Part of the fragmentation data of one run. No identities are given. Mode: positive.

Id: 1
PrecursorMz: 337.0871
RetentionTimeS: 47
mass_to_charge: [135.016, 137.052, 138.059, 167.067, 177.025, 225.101, 231.025, 236.873, 291.082, 324.080]
h: [81, 81, 74, 81, 100, 81, 78, 81, 89, 78]

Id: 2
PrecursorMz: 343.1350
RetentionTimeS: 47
mass_to_charge: [105.032, 106.034, 163.074, 164.076, 165.083, 199.089, 201.111, 228.954, 245.004, 295.049]
h: [38, 7, 100, 17, 6, 6, 7, 7, 6, 6]

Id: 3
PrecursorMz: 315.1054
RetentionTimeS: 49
mass_to_charge: [105.031, 107.032, 149.058, 150.062, 177.090, 227.086, 236.921, 295.084, 313.158, 315.104]
h: [74, 7, 100, 7, 33, 6, 6, 7, 17, 13]

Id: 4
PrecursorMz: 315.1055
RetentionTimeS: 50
mass_to_charge: [105.032, 106.034, 123.040, 147.038, 149.058, 150.061, 177.092, 193.089, 237.041, 313.160]
h: [37, 6, 9, 7, 100, 11, 28, 6, 6, 8]

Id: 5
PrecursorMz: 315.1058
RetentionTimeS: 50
mass_to_charge: [105.032, 107.982, 149.058, 150.061, 161.037, 177.089, 185.072, 195.028, 235.016, 313.161]
h: [66, 7, 100, 28, 7, 46, 8, 6, 7, 7]

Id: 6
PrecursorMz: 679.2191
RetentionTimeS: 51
mass_to_charge: [137.052, 151.074, 154.063, 242.041, 337.103, 338.106, 365.133, 366.134, 367.135, 515.553]
h: [6, 6, 6, 5, 70, 14, 100, 34, 7, 6]

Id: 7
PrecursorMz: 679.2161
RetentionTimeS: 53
mass_to_charge: [165.076, 337.104, 338.064, 338.106, 365.133, 366.137, 396.058, 479.018, 528.523, 659.039]
h: [3, 66, 3, 9, 100, 30, 3, 3, 4, 3]

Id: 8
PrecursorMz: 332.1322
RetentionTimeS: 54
mass_to_charge: [105.032, 106.035, 149.057, 150.060, 151.092, 197.083, 302.044, 313.273]
h: [28, 13, 100, 12, 3, 4, 3, 3]

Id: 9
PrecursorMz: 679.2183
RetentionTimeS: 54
mass_to_charge: [105.032, 321.111, 337.105, 338.108, 341.098, 365.056, 365.132, 366.135, 403.915, 605.210]
h: [5, 5, 66, 9, 6, 5, 100, 33, 6, 5]

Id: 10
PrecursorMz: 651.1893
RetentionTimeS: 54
mass_to_charge: [148.095, 307.152, 336.841, 337.103, 337.144, 338.105, 339.105, 372.033, 423.993, 632.255]
h: [4, 4, 4, 100, 7, 21, 11, 5, 4, 4]

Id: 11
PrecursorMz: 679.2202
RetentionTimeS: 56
mass_to_charge: [156.998, 179.001, 337.104, 338.105, 339.109, 365.133, 366.135, 367.143, 398.927, 399.031]
h: [5, 6, 54, 10, 6, 100, 29, 8, 5, 6]

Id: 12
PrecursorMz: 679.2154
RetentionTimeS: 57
mass_to_charge: [164.075, 185.015, 258.965, 306.156, 331.838, 337.103, 338.104, 365.134, 366.136, 368.147]
h: [3, 3, 3, 4, 3, 64, 21, 100, 27, 3]

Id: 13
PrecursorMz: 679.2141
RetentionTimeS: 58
mass_to_charge: [207.084, 284.937, 337.100, 337.150, 338.104, 365.133, 366.135, 418.989, 421.055, 439.042]
h: [3, 4, 37, 4, 9, 100, 28, 4, 3, 4]

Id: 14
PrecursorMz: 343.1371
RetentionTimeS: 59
mass_to_charge: [105.032, 106.034, 157.118, 163.073, 163.146, 164.077, 167.057, 217.198, 223.143, 283.018]
h: [26, 4, 4, 100, 4, 20, 5, 4, 4, 4]

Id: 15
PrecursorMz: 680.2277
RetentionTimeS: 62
mass_to_charge: [209.077, 335.168, 337.102, 338.108, 341.120, 365.132, 366.138, 367.139, 533.489, 644.578]
h: [5, 5, 71, 8, 6, 100, 39, 13, 5, 6]

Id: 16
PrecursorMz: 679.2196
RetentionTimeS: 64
mass_to_charge: [316.940, 337.103, 338.103, 339.100, 364.020, 365.133, 365.191, 366.135, 367.152, 589.129]
h: [4, 39, 14, 4, 4, 100, 7, 8, 7, 4]

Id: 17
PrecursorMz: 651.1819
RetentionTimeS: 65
mass_to_charge: [160.992, 198.080, 233.084, 248.913, 337.103, 338.105, 339.112, 366.148, 483.052, 611.492]
h: [6, 5, 7, 5, 100, 39, 10, 6, 6, 6]

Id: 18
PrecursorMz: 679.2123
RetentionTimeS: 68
mass_to_charge: [337.103, 338.105, 339.109, 365.134, 366.138, 367.142]
h: [57, 13, 5, 100, 22, 7]

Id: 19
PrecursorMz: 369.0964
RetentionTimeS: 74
mass_to_charge: [154.050, 157.087, 163.073, 174.075, 207.059, 278.182, 293.032, 329.160, 366.137, 367.140]
h: [32, 52, 37, 40, 32, 32, 35, 34, 100, 94]

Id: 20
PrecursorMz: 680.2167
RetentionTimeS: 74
mass_to_charge: [105.032, 164.077, 188.894, 191.029, 337.104, 338.104, 365.133, 366.137, 367.141, 369.113]
h: [4, 4, 4, 5, 47, 13, 100, 24, 5, 13]

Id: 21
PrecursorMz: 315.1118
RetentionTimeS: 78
mass_to_charge: [105.032, 106.035, 149.058, 150.060, 157.077, 177.087, 227.026, 299.283, 313.155, 313.269]
h: [46, 9, 100, 17, 9, 23, 6, 6, 19, 9]

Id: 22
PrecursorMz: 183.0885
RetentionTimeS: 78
mass_to_charge: [97.968, 113.961, 126.966, 131.078, 131.974, 136.080, 139.979, 141.956, 159.966, 177.976]
h: [100, 42, 42, 42, 42, 64, 44, 100, 98, 46]

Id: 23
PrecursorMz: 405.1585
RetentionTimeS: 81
mass_to_charge: [127.006, 173.044, 181.051, 199.064, 217.075, 245.068, 246.069, 247.075, 263.076, 359.166]
h: [22, 16, 32, 16, 25, 100, 25, 16, 60, 20]

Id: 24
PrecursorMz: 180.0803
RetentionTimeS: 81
mass_to_charge: [97.969, 118.049, 125.095, 141.956, 143.104, 148.074, 162.081, 170.028, 171.082, 178.059]
h: [49, 30, 57, 50, 81, 31, 36, 31, 100, 34]

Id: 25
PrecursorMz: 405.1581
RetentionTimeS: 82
mass_to_charge: [137.024, 145.022, 155.035, 181.048, 199.061, 217.072, 245.067, 263.078, 341.163, 359.171]
h: [11, 8, 11, 11, 12, 10, 100, 38, 10, 27]

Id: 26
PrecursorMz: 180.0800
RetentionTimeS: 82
mass_to_charge: [110.039, 125.098, 127.006, 137.056, 138.957, 141.956, 153.067, 165.090, 171.080, 178.092]
h: [31, 37, 34, 24, 24, 33, 30, 30, 100, 31]

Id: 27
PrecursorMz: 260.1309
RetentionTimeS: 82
mass_to_charge: [109.063, 118.044, 143.104, 171.082, 180.088, 181.049, 227.137, 241.031, 243.029, 245.070]
h: [10, 18, 32, 20, 100, 14, 14, 16, 33, 16]

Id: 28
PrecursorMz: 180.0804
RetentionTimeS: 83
mass_to_charge: [122.057, 125.092, 141.959, 143.105, 147.045, 171.045, 171.086, 171.160, 173.047, 178.091]
h: [47, 84, 72, 100, 47, 48, 95, 53, 60, 47]

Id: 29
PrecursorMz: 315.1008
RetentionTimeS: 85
mass_to_charge: [105.032, 106.037, 149.057, 150.060, 152.063, 177.087, 181.066, 193.045, 219.091, 311.189]
h: [34, 10, 100, 24, 5, 19, 6, 6, 7, 5]

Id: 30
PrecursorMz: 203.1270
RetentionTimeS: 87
mass_to_charge: [94.068, 105.029, 112.044, 129.110, 140.107, 144.986, 155.127, 163.938, 168.053, 169.082]
h: [48, 71, 46, 48, 100, 46, 75, 86, 58, 71]

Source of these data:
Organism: Homo sapiens
Acquired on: maXis
Preparation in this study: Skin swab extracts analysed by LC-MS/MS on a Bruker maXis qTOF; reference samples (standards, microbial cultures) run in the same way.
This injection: material: skin swab
Project: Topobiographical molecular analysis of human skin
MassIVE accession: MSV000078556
